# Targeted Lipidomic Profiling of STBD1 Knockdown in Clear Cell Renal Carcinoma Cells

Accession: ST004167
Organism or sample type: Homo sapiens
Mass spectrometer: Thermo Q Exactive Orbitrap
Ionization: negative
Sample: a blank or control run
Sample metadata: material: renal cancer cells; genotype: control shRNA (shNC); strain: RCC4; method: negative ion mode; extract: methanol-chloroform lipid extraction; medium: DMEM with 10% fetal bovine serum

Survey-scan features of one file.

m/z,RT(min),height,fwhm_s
390.881,14.53,1.1e4,38
307.852,14.61,1.1e4,41
669.620,14.64,3.9e4,7
634.890,14.64,1.4e4,104
760.841,14.64,1.2e4,59
788.782,14.64,1.2e4,34
657.889,14.64,1.1e4,54
239.093,14.64,1.1e4,49
579.841,14.64,1.0e4,21
798.809,14.69,1.1e4,36
851.788,14.72,2.1e4,69
1039.795,14.72,1.6e4,15
393.894,14.72,1.5e4,96
1014.786,14.75,1.8e4,13
970.748,14.75,1.2e4,25
766.787,14.75,1.0e4,13
799.753,14.77,9.4e4,6
790.730,14.77,4.6e4,5
700.639,14.80,3.5e4,6
710.668,14.80,3.2e4,6
918.717,14.80,2.0e4,23
672.860,14.80,1.9e4,96
944.733,14.86,4.3e4,18
233.930,14.86,1.5e4,134
754.693,14.86,1.5e4,6
637.834,14.86,1.1e4,16
710.825,14.86,1.1e4,28
856.681,14.88,7.3e4,8
924.668,14.88,1.7e4,11
420.897,14.88,1.5e4,158
919.719,14.88,1.3e4,18
741.863,14.88,1.3e4,98
253.181,14.88,1.1e4,36
739.658,14.91,1.1e5,7
836.645,14.91,6.6e4,7
837.647,14.91,6.0e4,7
756.588,14.91,4.2e4,7
758.587,14.91,4.0e4,7
213.015,14.91,1.4e4,54
383.866,14.91,1.2e4,33
